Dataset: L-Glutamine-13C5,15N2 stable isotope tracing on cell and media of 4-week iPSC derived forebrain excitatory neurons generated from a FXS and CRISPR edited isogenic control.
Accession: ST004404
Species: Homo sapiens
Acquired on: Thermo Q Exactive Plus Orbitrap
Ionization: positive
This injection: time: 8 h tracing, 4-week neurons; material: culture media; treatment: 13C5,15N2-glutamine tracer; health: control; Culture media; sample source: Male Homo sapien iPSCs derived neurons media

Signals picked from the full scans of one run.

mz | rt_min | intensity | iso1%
81.394 | 2.02 | 1.4e6 | -
754.537 | 2.02 | 1.0e6 | 46
760.585 | 2.04 | 3.0e7 | 46
732.554 | 2.04 | 2.8e7 | 44
786.600 | 2.04 | 7.7e6 | 45
393.286 | 2.04 | 6.8e6 | 23
706.538 | 2.04 | 6.5e6 | 46
376.259 | 2.04 | 3.8e6 | 22
84.509 | 2.04 | 1.5e6 | -
356.279 | 2.04 | 8.4e5 | 24
718.537 | 2.04 | 8.1e5 | -
387.180 | 2.06 | 4.4e7 | 23
404.206 | 2.06 | 2.1e7 | 24
734.568 | 2.06 | 1.2e7 | 42
432.238 | 2.06 | 1.2e7 | 26
105.070 | 2.06 | 5.9e6 | 10
267.123 | 2.06 | 3.6e6 | 13
704.523 | 2.06 | 3.1e6 | 45
812.615 | 2.06 | 2.6e6 | -
121.065 | 2.06 | 2.4e6 | 6
118.065 | 2.06 | 1.3e6 | -
184.073 | 2.06 | 1.2e6 | -
369.169 | 2.06 | 8.4e5 | -
402.248 | 2.06 | 8.2e5 | 17
415.211 | 2.06 | 8.2e5 | 28
413.176 | 2.06 | 8.1e5 | 19
219.138 | 2.09 | 6.9e6 | 14
316.212 | 2.09 | 4.1e6 | -
243.183 | 2.09 | 3.5e6 | 29
283.118 | 2.09 | 3.0e6 | 16
403.175 | 2.09 | 1.8e6 | 30
789.619 | 2.09 | 1.4e6 | 31
119.049 | 2.09 | 1.4e6 | -
320.131 | 2.09 | 8.3e5 | -
298.186 | 2.09 | 8.3e5 | -
91.055 | 2.09 | 8.3e5 | -
746.568 | 2.09 | 8.2e5 | 53
327.159 | 2.09 | 8.1e5 | -
113.060 | 2.09 | 8.0e5 | -
95.086 | 2.09 | 7.9e5 | -
111.081 | 2.09 | 7.9e5 | -
470.143 | 2.11 | 1.4e6 | 20
255.159 | 2.11 | 1.3e6 | -
87.045 | 2.11 | 1.3e6 | -
328.233 | 2.14 | 2.5e6 | 21
228.196 | 2.14 | 1.5e6 | 17
763.596 | 2.14 | 1.4e6 | 57
254.160 | 2.14 | 1.1e6 | -
240.180 | 2.16 | 2.2e8 | 11
284.207 | 2.16 | 1.3e8 | 13
223.154 | 2.16 | 4.8e7 | 11
103.076 | 2.16 | 1.4e7 | 6
267.180 | 2.16 | 9.7e6 | 15
147.102 | 2.16 | 6.5e6 | 8
788.615 | 2.16 | 3.2e6 | -
268.212 | 2.16 | 2.9e6 | -
731.606 | 2.16 | 1.7e6 | 55
448.233 | 2.16 | 1.6e6 | 32
401.159 | 2.16 | 9.1e5 | -
269.138 | 2.16 | 9.1e5 | -
331.205 | 2.16 | 9.1e5 | -
191.128 | 2.16 | 9.0e5 | -
335.106 | 2.18 | 1.1e7 | 17
703.575 | 2.18 | 3.3e6 | 44
123.081 | 2.18 | 2.8e6 | 10
217.122 | 2.18 | 9.3e5 | -
121.101 | 2.18 | 9.3e5 | -
754.573 | 2.18 | 8.2e5 | -
160.043 | 2.21 | 1.1e7 | 6
176.071 | 2.21 | 6.0e6 | 12
380.164 | 2.23 | 5.1e6 | 17
97.065 | 2.23 | 1.1e6 | -
114.037 | 2.23 | 1.0e6 | -
177.127 | 2.26 | 3.7e6 | 11
161.096 | 2.26 | 2.4e6 | 11
496.340 | 2.26 | 1.3e6 | 33
179.107 | 2.26 | 1.2e6 | -
253.164 | 2.28 | 4.6e6 | 12
270.191 | 2.28 | 4.3e6 | 13
209.138 | 2.30 | 4.4e7 | 10
226.165 | 2.30 | 9.5e6 | 9
226.180 | 2.30 | 3.8e6 | 15
244.191 | 2.30 | 2.2e6 | 13
289.162 | 2.33 | 9.6e5 | -
165.112 | 2.35 | 1.0e7 | 13
156.138 | 2.35 | 1.4e6 | -
130.086 | 2.38 | 9.3e5 | -
165.112 | 2.40 | 1.6e7 | 8
302.196 | 2.40 | 3.9e6 | 17
182.139 | 2.40 | 3.0e6 | 9
133.086 | 2.40 | 1.7e6 | -
89.060 | 2.40 | 1.0e6 | -
171.113 | 2.42 | 3.1e6 | -
192.160 | 2.42 | 2.1e6 | -
239.149 | 2.42 | 1.3e6 | -
369.351 | 2.42 | 1.1e6 | 26
400.102 | 2.45 | 8.0e6 | 15
307.115 | 2.45 | 1.2e6 | 14
104.071 | 2.45 | 9.9e5 | -
222.116 | 2.50 | 3.8e6 | -
195.123 | 2.50 | 2.3e6 | 8
114.092 | 2.52 | 2.4e6 | 8
330.191 | 2.52 | 1.2e6 | 17
88.076 | 2.54 | 3.8e6 | -
171.149 | 2.54 | 2.8e6 | -
116.071 | 2.54 | 2.2e6 | -
72.081 | 2.57 | 1.4e6 | -
74.097 | 2.62 | 4.1e6 | -
104.107 | 2.69 | 1.8e6 | 6
178.123 | 2.71 | 1.9e6 | 12
151.097 | 2.79 | 9.3e5 | -
171.149 | 2.88 | 2.6e6 | -
130.159 | 2.88 | 1.5e6 | -
171.149 | 3.10 | 2.6e6 | -
79.022 | 3.15 | 3.9e6 | 3
88.076 | 3.22 | 3.2e6 | -
123.056 | 3.27 | 4.8e6 | 7
167.093 | 3.27 | 2.7e6 | 7
116.071 | 3.30 | 1.8e6 | -
202.180 | 3.34 | 2.1e6 | 13
246.170 | 3.37 | 9.8e6 | 13
74.097 | 3.37 | 3.4e6 | -
171.149 | 3.37 | 2.7e6 | -
130.159 | 3.37 | 1.5e6 | -
114.067 | 3.37 | 1.1e6 | -
116.071 | 3.42 | 1.9e6 | -
128.954 | 3.42 | 8.2e5 | -
130.159 | 3.56 | 1.1e6 | -
114.067 | 3.56 | 9.1e5 | -
74.097 | 3.61 | 2.7e6 | -
150.055 | 3.73 | 4.0e6 | -
130.159 | 3.78 | 1.4e6 | -
168.066 | 3.83 | 5.9e6 | 9
150.055 | 3.83 | 5.5e6 | 1
271.075 | 3.83 | 3.2e6 | 12
88.076 | 3.93 | 4.0e6 | -
116.071 | 3.93 | 2.0e6 | -
171.149 | 3.95 | 3.8e6 | -
72.081 | 3.95 | 1.5e6 | -
86.097 | 3.97 | 2.0e6 | -
232.154 | 4.02 | 7.0e6 | 13
268.104 | 4.05 | 1.9e6 | -
116.071 | 4.05 | 1.7e6 | -
74.097 | 4.07 | 4.5e6 | -
130.159 | 4.07 | 1.7e6 | -
100.113 | 4.07 | 8.5e5 | -
72.081 | 4.09 | 1.4e6 | -
150.113 | 4.17 | 1.9e6 | 8
72.081 | 4.19 | 1.4e6 | -
116.071 | 4.21 | 1.9e6 | -
114.067 | 4.21 | 1.2e6 | -
74.097 | 4.26 | 4.8e6 | -
104.107 | 4.29 | 3.2e6 | 7
72.081 | 4.29 | 1.5e6 | -
111.092 | 4.29 | 8.7e5 | -
90.092 | 4.29 | 8.4e5 | -
136.062 | 4.33 | 2.2e6 | 7
166.086 | 4.41 | 1.3e6 | -
220.118 | 4.43 | 7.7e7 | 10
242.100 | 4.43 | 9.9e6 | 9
305.124 | 4.43 | 5.2e6 | 15
202.107 | 4.43 | 2.7e6 | 11
136.062 | 4.43 | 2.4e6 | -
184.097 | 4.45 | 1.0e6 | 10
74.097 | 4.50 | 5.1e6 | -
72.081 | 4.53 | 1.5e6 | -
116.071 | 4.55 | 2.2e6 | -
130.159 | 4.55 | 1.9e6 | -
218.139 | 4.58 | 8.6e6 | -
74.097 | 4.58 | 4.8e6 | -
114.066 | 4.58 | 2.8e6 | 5
121.084 | 4.58 | 1.2e6 | -
103.055 | 4.62 | 1.2e6 | -
219.142 | 4.65 | 1.2e6 | -
166.086 | 4.67 | 4.0e7 | -
345.087 | 4.67 | 1.2e6 | 23
72.081 | 4.70 | 1.6e6 | 7
90.092 | 4.72 | 8.5e5 | -
250.051 | 4.72 | 8.0e5 | -
237.087 | 4.72 | 7.7e5 | 15
234.077 | 4.77 | 1.6e6 | -
166.086 | 4.79 | 7.1e7 | 10
120.081 | 4.79 | 5.1e7 | 9
172.106 | 4.79 | 5.5e6 | 3
171.113 | 4.79 | 3.1e6 | 10
103.055 | 4.79 | 3.0e6 | 9
144.081 | 4.79 | 2.0e6 | 8
72.081 | 4.79 | 1.8e6 | -
331.063 | 4.79 | 1.6e6 | -
118.065 | 4.79 | 1.6e6 | 10
104.071 | 4.79 | 1.0e6 | -
86.061 | 4.79 | 8.6e5 | -
126.101 | 4.84 | 3.2e6 | 2
330.060 | 4.89 | 1.4e7 | -
137.046 | 4.91 | 4.4e6 | 6
112.051 | 4.91 | 2.8e6 | -
104.107 | 4.91 | 1.9e6 | -
88.076 | 4.94 | 5.1e6 | -
139.098 | 4.94 | 2.5e6 | -
132.102 | 5.01 | 1.4e7 | -
86.097 | 5.03 | 6.5e6 | -
568.159 | 5.03 | 3.3e6 | 20
104.107 | 5.03 | 2.5e6 | -
113.108 | 5.03 | 2.1e6 | -
327.206 | 5.06 | 9.0e5 | -
74.097 | 5.08 | 5.7e6 | -
72.081 | 5.08 | 1.6e6 | -
83.061 | 5.08 | 1.1e6 | -
132.102 | 5.13 | 3.1e7 | -
139.119 | 5.17 | 1.9e6 | -
156.077 | 5.20 | 1.6e6 | -
239.117 | 5.22 | 2.4e6 | -
200.176 | 5.22 | 1.4e6 | 15
139.119 | 5.24 | 2.1e6 | -
74.097 | 5.27 | 5.3e6 | -
133.105 | 5.27 | 2.8e6 | -
239.130 | 5.27 | 8.2e5 | -
88.076 | 5.29 | 4.1e6 | -
460.215 | 5.29 | 1.1e6 | 22
239.133 | 5.29 | 9.4e5 | -
199.091 | 5.32 | 7.0e6 | 25
110.072 | 5.32 | 5.0e6 | 7
115.123 | 5.32 | 9.3e5 | -
199.084 | 5.32 | 8.7e5 | -
118.087 | 5.34 | 3.0e6 | -
180.077 | 5.36 | 9.7e5 | -
86.097 | 5.39 | 1.6e7 | -
436.186 | 5.39 | 2.7e6 | 21
239.082 | 5.39 | 1.5e6 | -
198.087 | 5.41 | 7.4e7 | -
110.072 | 5.41 | 5.1e6 | -
152.082 | 5.41 | 1.1e6 | -
239.119 | 5.43 | 4.6e6 | -
88.076 | 5.43 | 3.6e6 | -
450.194 | 5.43 | 1.4e6 | 19
239.106 | 5.48 | 9.9e8 | 8
477.205 | 5.48 | 1.5e8 | 18
132.102 | 5.48 | 4.1e7 | -
204.123 | 5.48 | 3.9e7 | 9
86.097 | 5.48 | 2.3e7 | -
284.164 | 5.48 | 1.3e7 | 11
715.303 | 5.48 | 8.1e6 | 30
370.200 | 5.48 | 6.9e6 | 15
133.099 | 5.48 | 2.0e6 | -
953.402 | 5.48 | 1.5e6 | 54
240.104 | 5.50 | 5.3e6 | -
116.071 | 5.50 | 2.0e6 | -
92.111 | 5.50 | 1.3e6 | -
239.096 | 5.53 | 6.9e6 | -
239.086 | 5.53 | 1.6e6 | -
87.094 | 5.53 | 1.4e6 | -
87.100 | 5.55 | 1.5e6 | -
975.384 | 5.55 | 1.1e6 | -
239.138 | 5.55 | 9.8e5 | -
131.118 | 5.57 | 2.8e6 | 9
133.032 | 5.57 | 2.7e6 | -
83.061 | 5.57 | 1.2e6 | -
74.097 | 5.60 | 4.5e6 | -
147.113 | 5.62 | 2.1e6 | -
388.157 | 5.62 | 1.5e6 | -
150.058 | 5.65 | 1.3e7 | -
118.087 | 5.65 | 7.7e6 | -
737.285 | 5.67 | 5.0e6 | 35
133.032 | 5.69 | 4.9e6 | 5
515.161 | 5.69 | 1.1e6 | 19
499.187 | 5.72 | 7.7e6 | 17
156.072 | 5.72 | 3.0e6 | -
116.071 | 5.72 | 2.3e6 | -
443.196 | 5.72 | 1.6e6 | 25
104.053 | 5.72 | 1.5e6 | -
115.123 | 5.72 | 1.1e6 | -
138.049 | 5.72 | 9.5e5 | -
151.062 | 5.72 | 8.8e5 | -
327.206 | 5.72 | 8.1e5 | -
188.071 | 5.74 | 6.0e6 | 12
74.097 | 5.74 | 5.9e6 | -
205.097 | 5.74 | 5.2e6 | 10
127.087 | 5.74 | 1.6e6 | -
125.071 | 5.74 | 1.1e6 | 6
261.088 | 5.76 | 1.3e7 | 8
277.062 | 5.76 | 5.7e6 | 8
139.050 | 5.76 | 1.1e6 | 12
302.114 | 5.76 | 9.3e5 | -
83.061 | 5.79 | 1.2e6 | -
283.070 | 5.79 | 1.1e6 | -
418.112 | 5.91 | 9.5e5 | 17
130.159 | 5.95 | 3.0e6 | 10
112.087 | 5.95 | 9.1e5 | -
113.071 | 5.95 | 8.2e5 | -
100.113 | 6.00 | 1.2e6 | -
128.954 | 6.05 | 1.1e6 | -
72.081 | 6.12 | 5.0e6 | -
90.092 | 6.12 | 9.2e5 | -
122.072 | 6.15 | 1.2e6 | -
123.103 | 6.19 | 8.3e5 | -
127.050 | 6.22 | 6.3e6 | 6
74.097 | 6.22 | 5.7e6 | -
116.071 | 6.22 | 3.1e6 | -
122.072 | 6.22 | 1.3e6 | -
100.113 | 6.22 | 1.3e6 | -
81.045 | 6.22 | 1.2e6 | -
90.092 | 6.22 | 9.2e5 | -
282.120 | 6.22 | 8.7e5 | 16
189.123 | 6.29 | 6.2e6 | 9
123.103 | 6.29 | 1.6e6 | -
84.081 | 6.29 | 7.8e5 | -
118.087 | 6.31 | 3.4e7 | 0
130.086 | 6.31 | 3.4e6 | 7
119.090 | 6.31 | 1.9e6 | 3
72.081 | 6.34 | 1.5e7 | 5
117.074 | 6.34 | 1.9e6 | -
70.066 | 6.34 | 1.2e6 | -
130.159 | 6.36 | 1.9e6 | -
122.071 | 6.36 | 1.2e6 | -
121.088 | 6.39 | 7.6e6 | -
73.077 | 6.39 | 1.3e6 | -
116.071 | 6.41 | 5.3e7 | -
83.061 | 6.43 | 1.2e6 | -
130.159 | 6.46 | 2.0e6 | -
74.061 | 6.48 | 9.3e5 | -
70.066 | 6.53 | 4.7e6 | 12
116.071 | 6.55 | 9.5e7 | 0
121.088 | 6.55 | 1.9e7 | -
122.085 | 6.55 | 3.5e6 | -
119.081 | 6.55 | 3.4e6 | -
97.076 | 6.55 | 1.9e6 | -
120.078 | 6.55 | 1.6e6 | 12
157.097 | 6.55 | 8.6e5 | -
120.084 | 6.55 | 7.8e5 | -
119.081 | 6.58 | 3.0e6 | -
117.074 | 6.60 | 7.4e6 | 5
70.066 | 6.60 | 4.5e6 | 13
117.068 | 6.62 | 4.6e6 | -
74.079 | 6.62 | 1.5e6 | -
116.068 | 6.62 | 8.0e5 | -
234.077 | 6.65 | 3.7e6 | 9
158.093 | 6.65 | 1.7e6 | 7
182.081 | 6.67 | 2.3e7 | 10
165.055 | 6.67 | 5.6e6 | 10
250.051 | 6.67 | 2.1e6 | 8
188.101 | 6.67 | 1.7e6 | -
226.045 | 6.67 | 1.6e6 | -
119.049 | 6.67 | 1.2e6 | 10
112.087 | 6.67 | 1.2e6 | -
136.076 | 6.69 | 6.2e6 | 8
147.044 | 6.69 | 1.1e6 | 13
123.044 | 6.72 | 2.3e6 | 8
98.072 | 6.74 | 2.1e6 | -
97.076 | 6.74 | 2.0e6 | 7
130.159 | 6.74 | 1.9e6 | -
122.072 | 6.74 | 1.1e6 | -
124.087 | 6.74 | 1.1e6 | -
74.061 | 6.74 | 8.8e5 | -
90.092 | 6.77 | 2.0e6 | 3
111.092 | 6.77 | 1.7e6 | -
73.077 | 6.79 | 1.4e6 | -
140.082 | 6.79 | 8.6e5 | -
114.092 | 6.81 | 1.1e6 | -
163.116 | 6.84 | 5.4e6 | -
130.159 | 6.86 | 2.1e6 | -
83.061 | 6.86 | 1.3e6 | -
229.155 | 6.86 | 9.2e5 | 11
118.087 | 6.88 | 1.4e6 | -
122.072 | 6.88 | 1.1e6 | -
123.041 | 6.88 | 8.6e5 | -
128.954 | 6.91 | 1.0e6 | -
166.053 | 6.93 | 1.5e6 | -
122.081 | 6.96 | 1.1e7 | 4
171.149 | 6.96 | 3.2e6 | -
104.071 | 6.96 | 1.8e6 | -
118.123 | 6.96 | 1.1e6 | 7
146.165 | 6.96 | 8.0e5 | -
162.113 | 6.98 | 1.2e8 | 7
112.087 | 6.98 | 1.1e6 | -
111.092 | 7.00 | 1.8e6 | -
100.112 | 7.03 | 1.3e6 | -
124.087 | 7.03 | 9.6e5 | -
198.089 | 7.05 | 4.0e6 | 6
130.159 | 7.05 | 1.9e6 | -
188.035 | 7.10 | 1.6e6 | 5
166.053 | 7.15 | 1.1e7 | 6
149.027 | 7.15 | 1.3e6 | 6
255.101 | 7.17 | 2.1e6 | 8
259.092 | 7.17 | 1.7e6 | 14
247.058 | 7.22 | 1.5e6 | 7
146.118 | 7.24 | 4.4e6 | -
239.106 | 7.24 | 9.3e5 | 9
74.097 | 7.34 | 4.6e6 | -
713.067 | 7.34 | 1.3e6 | 8
711.070 | 7.34 | 1.1e6 | 7
338.050 | 7.34 | 7.9e5 | -
274.092 | 7.41 | 1.6e6 | 9
282.118 | 7.41 | 1.5e6 | 12
212.095 | 7.43 | 2.8e7 | 7
113.108 | 7.46 | 2.9e6 | -
111.092 | 7.46 | 1.7e6 | -
116.071 | 7.48 | 3.0e6 | -
205.068 | 7.48 | 2.8e6 | 6
115.123 | 7.48 | 1.0e6 | -
88.076 | 7.53 | 4.9e6 | -
